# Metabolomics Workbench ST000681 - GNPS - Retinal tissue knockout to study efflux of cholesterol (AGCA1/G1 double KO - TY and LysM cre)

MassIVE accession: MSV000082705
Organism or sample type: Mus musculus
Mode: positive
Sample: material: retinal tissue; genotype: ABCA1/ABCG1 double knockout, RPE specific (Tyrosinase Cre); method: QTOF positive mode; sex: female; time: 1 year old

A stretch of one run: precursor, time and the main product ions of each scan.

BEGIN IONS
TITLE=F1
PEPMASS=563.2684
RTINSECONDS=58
59.062 199
119.084 34
133.063 55
261.111 248
305.174 36
320.071 48
348.097 60
365.138 94
366.137 37
380.119 43
381.110 999
381.205 38
381.232 36
439.198 757
439.246 414
439.345 29
439.368 27
563.272 619
END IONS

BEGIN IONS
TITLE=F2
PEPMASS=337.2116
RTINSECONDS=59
59.062 406
119.085 25
133.063 106
159.114 37
187.109 37
221.149 23
256.264 224
274.274 514
283.263 28
300.295 24
318.124 27
318.298 999
321.240 739
337.214 346
END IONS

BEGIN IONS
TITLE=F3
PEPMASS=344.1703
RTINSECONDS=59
105.033 53
133.062 85
163.075 549
164.077 468
256.262 203
274.272 707
279.094 62
283.265 54
295.224 157
317.278 48
318.301 999
321.241 708
321.266 100
327.076 362
327.258 80
337.129 73
337.214 630
337.286 53
END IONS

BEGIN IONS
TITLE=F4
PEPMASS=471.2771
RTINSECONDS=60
59.062 54
119.085 24
133.101 41
161.132 200
198.989 32
318.303 26
337.216 24
350.100 23
355.215 61
405.168 22
423.158 557
423.234 25
440.259 33
454.347 31
457.154 31
457.173 50
457.257 999
457.349 40
END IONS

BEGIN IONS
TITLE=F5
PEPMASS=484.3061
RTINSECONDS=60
88.113 626
101.061 59
133.085 145
177.110 83
327.202 208
355.217 73
411.109 59
423.157 533
440.256 55
457.255 938
457.321 61
467.354 483
471.137 560
471.239 58
471.283 86
471.320 133
471.366 114
484.308 999
END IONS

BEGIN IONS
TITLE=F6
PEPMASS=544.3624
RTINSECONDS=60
88.112 349
133.090 13
263.131 16
327.200 59
423.159 80
423.224 14
457.258 184
467.311 21
467.359 130
471.133 128
471.251 17
471.289 26
471.341 37
471.379 14
484.201 16
484.308 352
484.383 382
544.363 999
END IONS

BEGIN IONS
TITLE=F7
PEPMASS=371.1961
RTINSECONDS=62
59.062 999
133.064 26
157.099 55
175.013 51
185.132 74
203.140 21
221.152 25
268.262 60
315.136 112
371.198 523
END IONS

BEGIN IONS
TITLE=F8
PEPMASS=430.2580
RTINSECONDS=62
88.112 236
119.084 102
133.063 143
133.098 50
175.014 48
185.129 57
268.263 91
279.122 116
313.140 58
315.135 169
349.232 37
371.196 999
371.275 110
371.320 77
395.186 54
395.309 45
413.214 408
413.285 36
END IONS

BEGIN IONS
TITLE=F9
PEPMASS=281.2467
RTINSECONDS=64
57.072 112
121.026 57
122.032 56
133.066 54
133.099 46
135.080 51
141.127 53
149.021 773
150.026 836
151.027 999
163.075 61
206.090 53
207.091 81
239.137 117
239.202 40
245.227 52
263.234 62
281.251 119
END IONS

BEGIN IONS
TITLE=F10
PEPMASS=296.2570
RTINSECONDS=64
57.072 28
121.027 30
149.022 999
150.025 134
151.027 157
205.084 131
207.088 28
239.142 22
279.160 187
281.166 42
296.256 96
END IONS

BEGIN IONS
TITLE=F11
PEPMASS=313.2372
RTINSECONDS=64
91.055 634
149.023 999
205.086 293
239.070 27
279.161 32
299.258 49
END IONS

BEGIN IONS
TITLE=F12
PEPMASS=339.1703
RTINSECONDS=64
121.028 27
149.022 999
205.085 212
227.045 27
283.108 37
299.259 31
313.142 255
339.175 41
END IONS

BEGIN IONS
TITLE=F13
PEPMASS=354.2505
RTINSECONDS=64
59.052 101
87.044 38
88.113 330
117.089 50
149.023 999
205.086 402
227.045 140
279.154 54
283.107 130
299.261 68
309.239 67
313.144 619
337.221 172
339.170 146
339.213 123
339.239 87
339.307 35
354.248 163
END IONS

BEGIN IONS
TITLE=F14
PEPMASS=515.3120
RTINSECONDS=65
59.062 304
119.085 25
149.023 77
205.085 49
227.048 21
283.106 23
313.145 105
337.214 21
337.233 16
339.172 33
339.247 13
354.109 13
354.240 19
354.261 26
457.289 26
498.261 16
513.681 13
515.313 999
END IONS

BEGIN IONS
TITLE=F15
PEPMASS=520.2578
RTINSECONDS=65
184.073 146
217.097 24
313.142 37
447.170 42
457.290 33
503.233 328
515.310 999
520.256 51
END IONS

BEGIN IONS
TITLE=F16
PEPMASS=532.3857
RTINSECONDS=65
121.064 22
133.085 54
165.091 43
184.073 170
217.099 45
277.216 48
313.145 28
354.255 29
403.233 67
447.173 84
457.282 24
503.233 639
515.315 999
520.266 109
520.341 366
532.388 680
END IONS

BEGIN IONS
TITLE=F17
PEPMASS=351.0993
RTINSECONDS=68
133.064 28
149.023 297
191.076 35
205.084 175
263.203 31
263.251 24
281.246 33
299.261 206
313.144 441
313.279 26
316.292 38
319.235 23
330.179 29
330.335 32
335.125 999
335.202 44
335.253 39
351.100 825
END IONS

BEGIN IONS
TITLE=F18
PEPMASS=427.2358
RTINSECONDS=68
59.062 590
119.084 106
205.086 81
281.214 59
299.258 154
313.140 414
316.277 60
335.128 979
335.221 117
351.098 999
351.198 156
407.127 77
407.147 298
407.182 123
407.218 86
407.275 77
407.306 95
427.239 645
END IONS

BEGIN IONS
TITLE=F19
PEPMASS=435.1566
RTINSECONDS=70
199.073 201
299.161 341
397.201 96
399.251 999
435.157 486
END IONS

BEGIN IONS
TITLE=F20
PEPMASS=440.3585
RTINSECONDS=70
133.085 59
177.113 28
199.072 139
283.174 60
299.162 279
397.200 76
399.196 31
399.250 999
418.217 22
423.254 20
423.333 201
435.153 886
435.215 27
435.289 38
440.357 257
END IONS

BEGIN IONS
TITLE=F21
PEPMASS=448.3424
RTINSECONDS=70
60.082 7
85.028 23
121.101 7
133.098 9
144.100 11
177.110 6
199.073 17
283.172 21
299.162 56
397.201 27
399.199 7
399.250 242
423.335 74
435.158 170
440.200 8
440.295 28
440.356 108
448.341 999
END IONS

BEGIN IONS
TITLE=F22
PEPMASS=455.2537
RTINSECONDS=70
59.063 230
119.084 24
299.161 29
399.251 129
423.331 47
435.161 94
440.356 70
448.342 999
455.254 128
END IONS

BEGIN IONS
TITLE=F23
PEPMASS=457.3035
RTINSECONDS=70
59.063 569
156.138 30
161.131 63
299.162 33
399.252 198
423.330 46
435.160 88
440.352 62
448.341 970
455.167 169
455.251 224
457.299 999
END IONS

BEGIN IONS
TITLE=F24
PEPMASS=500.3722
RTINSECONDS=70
102.128 129
161.132 48
299.158 26
399.253 156
435.157 56
440.313 21
440.354 37
448.343 694
455.168 98
455.258 132
455.313 38
457.156 24
457.213 34
457.303 999
457.363 23
483.348 29
500.373 236
END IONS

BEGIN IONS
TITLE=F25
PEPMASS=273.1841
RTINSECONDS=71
59.063 170
87.043 60
129.071 229
149.023 999
157.103 231
163.070 61
167.090 103
177.051 258
183.059 65
212.158 139
213.237 138
223.103 143
223.159 214
225.124 287
231.139 73
240.154 173
255.176 972
256.243 217
END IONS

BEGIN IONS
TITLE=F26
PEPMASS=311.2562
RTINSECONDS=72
127.088 36
133.067 67
135.113 49
149.022 123
167.087 66
197.140 36
212.154 104
213.239 107
223.099 38
225.123 84
240.148 105
255.174 254
273.127 53
273.178 999
273.255 140
293.249 40
294.198 50
311.253 104
END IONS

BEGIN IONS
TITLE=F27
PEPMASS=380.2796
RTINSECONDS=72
60.084 94
102.127 999
127.085 53
134.073 91
149.022 192
195.129 75
240.173 88
251.045 196
255.174 292
256.233 51
273.174 682
279.086 136
293.229 49
311.165 89
311.235 89
349.194 83
366.253 495
366.282 131
END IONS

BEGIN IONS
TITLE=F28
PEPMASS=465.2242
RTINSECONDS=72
149.022 331
167.035 100
175.129 85
273.177 139
366.245 102
380.260 137
382.222 80
382.268 173
391.189 118
391.294 188
405.168 244
425.304 210
425.321 184
442.222 105
442.262 83
442.349 999
448.170 90
465.230 954
END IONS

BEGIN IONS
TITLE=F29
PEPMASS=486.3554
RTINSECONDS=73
88.112 999
149.025 31
311.212 22
366.276 30
382.286 22
391.285 86
397.200 25
399.246 72
405.171 142
425.321 76
442.250 52
442.298 31
442.350 242
463.753 24
465.227 410
486.355 841
END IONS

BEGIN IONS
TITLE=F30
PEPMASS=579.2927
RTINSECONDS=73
299.164 30
301.139 478
366.258 31
399.246 70
405.169 59
425.319 23
442.349 184
465.225 128
465.248 88
465.275 48
469.260 22
486.278 21
486.354 999
579.287 36
END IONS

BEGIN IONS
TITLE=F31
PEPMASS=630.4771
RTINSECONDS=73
133.084 128
301.141 517
442.352 134
452.168 56
459.281 130
465.227 208
465.278 49
486.241 61
486.354 696
547.223 96
547.247 56
579.224 54
579.290 67
579.370 51
606.305 999
606.395 60
613.457 64
630.482 874
END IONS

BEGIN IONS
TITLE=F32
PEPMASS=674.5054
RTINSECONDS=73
133.085 124
177.110 85
301.140 398
442.344 76
452.166 68
459.283 166
465.217 103
465.262 91
486.357 586
503.313 124
547.222 108
579.295 87
606.286 319
606.317 378
613.458 106
630.479 999
657.447 47
674.502 824
END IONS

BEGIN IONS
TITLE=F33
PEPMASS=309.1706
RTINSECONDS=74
59.052 76
59.061 181
85.097 48
133.064 999
133.098 120
151.094 139
159.111 83
193.115 52
231.104 290
249.110 164
271.151 163
271.232 179
277.214 47
291.235 97
292.245 48
292.256 48
292.275 48
309.170 50
END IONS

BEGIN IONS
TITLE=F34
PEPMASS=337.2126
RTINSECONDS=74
59.062 999
133.064 121
144.091 22
151.098 26
159.115 31
169.102 27
187.109 22
231.102 90
279.091 35
292.259 33
309.160 56
309.217 66
309.265 26
309.278 22
337.217 104
END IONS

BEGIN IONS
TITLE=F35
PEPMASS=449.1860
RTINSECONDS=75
117.009 65
146.978 34
147.020 66
165.029 48
243.018 194
321.139 57
335.276 95
337.220 69
354.253 44
361.096 30
379.302 113
396.261 72
396.324 44
417.155 34
421.142 68
421.232 999
432.177 33
449.185 570
END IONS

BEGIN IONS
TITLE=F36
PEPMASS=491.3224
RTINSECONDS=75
119.084 44
135.078 38
184.073 193
243.019 89
335.277 31
379.313 33
415.213 265
421.232 384
432.173 48
449.184 359
449.280 41
449.344 777
471.277 248
471.334 63
488.145 73
488.305 146
488.361 199
491.325 999
END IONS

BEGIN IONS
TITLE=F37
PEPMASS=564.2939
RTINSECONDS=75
119.083 67
133.063 239
184.071 200
243.020 37
279.122 93
281.136 35
413.191 235
415.212 131
421.232 195
449.188 185
449.345 425
471.277 134
488.147 39
488.300 106
488.360 75
491.323 999
503.195 79
547.269 89
END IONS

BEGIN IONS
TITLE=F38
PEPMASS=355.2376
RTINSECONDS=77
59.063 999
119.085 81
133.064 227
149.022 101
157.101 43
199.076 73
212.237 216
221.128 51
249.113 48
249.161 104
255.230 215
260.197 46
272.149 139
272.259 372
272.291 47
291.167 210
291.228 171
338.252 53
END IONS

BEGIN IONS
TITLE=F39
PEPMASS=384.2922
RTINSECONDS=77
88.113 46
159.020 219
215.083 101
367.272 49
371.199 999
384.294 26
END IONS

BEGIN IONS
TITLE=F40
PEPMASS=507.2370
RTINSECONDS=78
59.063 81
215.083 36
367.271 50
371.198 595
371.280 24
384.335 53
456.248 65
473.175 42
473.264 999
473.356 37
507.242 117
END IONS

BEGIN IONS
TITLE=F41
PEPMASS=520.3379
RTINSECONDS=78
125.000 23
184.073 390
367.273 58
371.200 505
384.329 39
456.246 65
473.266 999
473.341 37
473.367 23
502.321 29
503.252 99
503.275 25
503.392 20
507.238 183
507.316 44
507.349 24
507.436 20
520.343 434
END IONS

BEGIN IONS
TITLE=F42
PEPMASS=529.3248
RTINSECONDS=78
59.062 227
133.085 30
184.074 442
371.200 480
384.303 47
384.338 49
388.288 36
447.194 41
456.249 103
473.266 999
473.349 49
502.325 35
502.344 47
503.251 316
507.245 239
507.306 52
520.341 784
529.331 691
END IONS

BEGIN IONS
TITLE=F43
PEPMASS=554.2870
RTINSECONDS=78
133.089 53
177.110 65
184.073 39
371.225 340
388.296 56
413.268 551
413.308 34
456.253 51
473.265 358
502.341 29
503.257 116
507.240 66
520.341 285
525.402 136
529.329 387
542.341 208
542.426 999
554.288 371
END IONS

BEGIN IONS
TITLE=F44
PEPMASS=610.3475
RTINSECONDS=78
133.086 58
184.073 711
371.223 147
413.267 355
415.256 152
451.165 84
473.266 123
520.339 132
525.403 60
529.330 148
542.350 77
542.422 367
554.293 267
569.424 110
586.235 160
586.363 112
586.454 999
610.352 983
END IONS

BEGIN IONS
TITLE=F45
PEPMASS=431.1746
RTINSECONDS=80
59.064 23
147.115 43
215.141 22
223.051 95
240.269 91
243.017 51
271.204 37
279.116 52
279.182 26
297.127 25
297.245 29
319.050 63
332.331 789
335.181 49
375.112 165
395.261 70
412.293 81
431.174 999
END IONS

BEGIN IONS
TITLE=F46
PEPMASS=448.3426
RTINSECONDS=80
147.116 25
223.052 86
240.264 29
241.062 22
243.020 42
271.205 38
279.113 46
319.053 59
332.332 249
335.180 47
375.112 150
395.270 23
412.293 34
431.175 999
431.269 50
448.342 351
END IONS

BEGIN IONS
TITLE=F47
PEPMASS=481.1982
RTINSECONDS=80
223.051 82
279.115 36
319.051 51
332.333 172
335.176 27
375.113 177
412.300 24
413.300 20
431.173 999
431.270 33
448.185 21
448.343 440
481.199 293
END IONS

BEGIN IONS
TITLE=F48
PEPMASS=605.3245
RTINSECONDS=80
59.063 141
177.110 38
184.071 69
291.234 53
327.204 45
385.272 388
403.235 98
431.183 120
448.338 59
481.199 67
481.372 40
498.400 165
508.292 81
526.290 695
529.377 325
546.272 39
546.395 999
605.321 750
END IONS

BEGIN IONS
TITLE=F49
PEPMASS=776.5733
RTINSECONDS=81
133.086 58
177.112 52
503.308 67
547.330 180
591.358 97
634.454 82
688.521 461
732.549 999
776.574 892
END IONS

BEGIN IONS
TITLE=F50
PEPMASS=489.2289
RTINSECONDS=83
59.063 272
119.085 69
133.085 31
135.080 25
177.113 31
283.175 181
309.201 32
341.267 76
358.367 123
400.255 23
400.341 999
416.223 38
437.353 168
454.168 314
454.298 74
454.375 290
472.279 68
489.226 283
END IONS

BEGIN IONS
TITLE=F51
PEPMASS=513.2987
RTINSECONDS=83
125.000 26
184.073 917
283.174 37
358.368 54
400.342 276
416.208 22
437.357 29
453.153 31
454.172 93
454.313 23
454.375 118
455.152 28
472.273 43
478.337 41
489.225 139
489.304 24
496.336 999
513.297 52
END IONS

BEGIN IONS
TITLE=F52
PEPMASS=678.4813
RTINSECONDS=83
133.085 49
177.111 47
291.228 22
459.278 264
496.336 59
644.494 999
661.454 53
678.476 507
END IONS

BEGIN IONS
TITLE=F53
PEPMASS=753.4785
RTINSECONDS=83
177.112 32
247.200 21
291.229 38
459.276 205
496.338 58
644.493 999
661.456 112
678.477 804
753.475 417
END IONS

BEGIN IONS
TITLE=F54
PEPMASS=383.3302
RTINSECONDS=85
59.062 22
119.087 25
149.023 165
205.085 47
301.141 999
313.137 21
313.153 37
383.330 205
END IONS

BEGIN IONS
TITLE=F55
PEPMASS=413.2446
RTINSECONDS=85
59.062 185
129.019 32
133.062 84
149.023 44
157.013 43
185.081 48
259.154 40
301.143 999
313.153 72
361.226 39
383.153 40
383.226 49
383.257 30
383.295 46
383.333 395
403.166 62
403.207 74
403.399 129
END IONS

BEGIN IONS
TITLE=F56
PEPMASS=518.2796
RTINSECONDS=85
88.113 60
159.065 186
247.206 52
291.230 107
301.141 260
313.276 56
359.208 278
361.272 62
381.302 178
383.328 143
403.234 59
413.265 142
459.247 111
485.288 77
485.350 545
502.255 384
502.301 142
502.374 999
END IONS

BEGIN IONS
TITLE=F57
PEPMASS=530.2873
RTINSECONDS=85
159.065 224
247.206 99
291.230 99
301.141 178
313.275 166
359.203 197
381.301 285
383.333 131
389.271 419
441.325 150
459.250 273
485.350 573
502.243 139
502.269 254
502.301 165
502.376 999
518.323 998
530.290 670
END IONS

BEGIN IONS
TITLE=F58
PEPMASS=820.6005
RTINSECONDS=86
133.084 40
177.110 37
415.255 163
547.273 17
573.396 14
583.439 23
590.429 85
600.469 651
635.386 92
709.451 550
803.571 21
820.601 999
END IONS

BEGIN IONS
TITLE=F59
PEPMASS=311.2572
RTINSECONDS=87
59.063 33
101.062 35
121.101 58
133.064 40
139.112 49
149.022 999
171.081 43
205.166 56
213.126 64
221.117 32
251.196 40
269.127 140
269.201 120
269.242 56
269.251 45
276.199 43
279.233 51
293.239 52
END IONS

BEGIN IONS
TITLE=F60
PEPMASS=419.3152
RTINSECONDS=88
133.087 171
149.026 191
239.148 419
273.180 203
285.173 262
303.180 326
304.189 202
310.237 105
311.260 102
327.082 227
327.172 104
327.252 218
355.239 152
355.277 137
393.324 999
410.272 357
410.312 108
410.347 774
END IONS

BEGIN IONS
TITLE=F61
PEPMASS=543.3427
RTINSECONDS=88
59.063 264
219.176 187
247.201 112
291.236 133
315.182 510
393.327 306
410.343 231
419.276 377
441.236 126
441.324 999
456.299 157
458.348 904
505.178 178
505.238 258
505.329 230
505.382 131
526.367 153
543.339 432
END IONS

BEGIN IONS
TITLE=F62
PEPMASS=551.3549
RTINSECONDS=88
184.075 56
273.179 128
291.229 40
301.141 326
315.188 77
393.324 46
410.351 63
419.184 53
419.281 58
441.321 132
458.349 173
505.222 69
530.375 228
543.335 187
543.380 58
543.442 40
547.279 364
547.403 999
END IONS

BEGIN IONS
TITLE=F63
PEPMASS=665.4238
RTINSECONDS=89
133.085 42
177.111 49
327.205 23
371.228 437
539.419 57
547.284 25
547.404 34
551.350 64
556.444 999
665.424 586
END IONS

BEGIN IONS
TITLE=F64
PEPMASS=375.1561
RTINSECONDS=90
133.063 226
142.077 207
157.101 275
163.076 69
173.057 333
189.127 999
225.089 143
240.268 113
314.342 402
317.115 137
332.330 842
339.196 107
339.251 66
344.158 82
361.178 823
361.208 79
361.270 153
375.157 316
END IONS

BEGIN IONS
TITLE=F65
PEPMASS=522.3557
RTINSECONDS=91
119.086 30
125.000 32
135.081 62
184.073 939
189.128 24
281.139 71
314.347 21
332.333 42
361.182 67
375.153 34
415.213 599
432.203 20
432.242 101
504.343 44
522.359 999
END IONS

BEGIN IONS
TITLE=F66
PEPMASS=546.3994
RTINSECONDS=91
133.086 58
177.114 27
184.073 799
281.136 35
291.232 40
332.334 29
361.176 41
375.156 28
403.233 55
415.216 343
432.238 63
504.351 46
522.357 999
529.377 222
546.400 685
END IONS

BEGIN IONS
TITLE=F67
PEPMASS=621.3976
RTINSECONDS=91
133.085 12
177.111 12
184.073 155
209.120 11
247.209 17
291.233 39
335.262 12
361.184 19
403.233 42
415.211 108
432.237 22
504.353 21
522.260 12
522.355 427
529.378 183
546.401 521
621.400 999
END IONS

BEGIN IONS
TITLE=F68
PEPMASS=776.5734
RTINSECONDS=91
133.086 42
177.112 37
503.308 77
547.333 155
591.357 41
621.397 47
688.523 527
715.527 22
732.549 999
776.575 432
END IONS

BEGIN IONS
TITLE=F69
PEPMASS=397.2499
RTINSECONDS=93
59.063 304
119.083 38
133.063 173
144.091 52
159.116 759
205.120 86
273.177 40
281.159 57
291.230 78
309.180 63
323.249 47
341.090 57
355.106 57
355.192 110
355.299 52
358.369 999
372.230 46
372.251 40
END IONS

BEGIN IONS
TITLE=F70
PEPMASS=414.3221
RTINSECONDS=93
119.084 26
121.063 44
133.065 30
159.116 49
165.090 44
271.154 185
327.084 27
341.268 70
355.190 28
358.369 214
383.243 22
383.318 37
397.206 26
397.293 210
397.329 23
400.253 42
400.342 999
414.319 113
END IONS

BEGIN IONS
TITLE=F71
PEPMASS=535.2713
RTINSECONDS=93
59.061 46
133.086 62
177.111 53
327.201 562
478.327 32
495.388 110
496.340 238
512.416 999
535.273 104
END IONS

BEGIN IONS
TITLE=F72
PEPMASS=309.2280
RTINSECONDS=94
59.049 205
59.056 330
109.097 101
117.095 210
119.079 106
123.114 511
135.115 113
147.107 118
151.116 119
175.140 193
197.086 204
199.169 205
269.241 318
287.137 370
287.198 247
287.240 411
291.242 248
309.229 999
END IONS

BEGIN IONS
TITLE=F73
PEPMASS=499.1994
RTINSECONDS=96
147.020 30
165.030 138
183.041 215
229.000 452
250.980 56
283.175 415
379.111 87
426.356 112
431.214 43
435.168 711
451.362 141
457.149 195
468.284 35
468.387 841
477.217 303
477.330 32
477.364 31
499.197 999
END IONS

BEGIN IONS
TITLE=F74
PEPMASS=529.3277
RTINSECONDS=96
59.062 68
229.002 50
250.980 22
283.176 48
379.100 22
435.170 121
451.365 37
457.151 104
468.388 175
477.215 56
499.199 280
499.344 85
517.192 20
517.243 21
517.370 999
529.326 134
END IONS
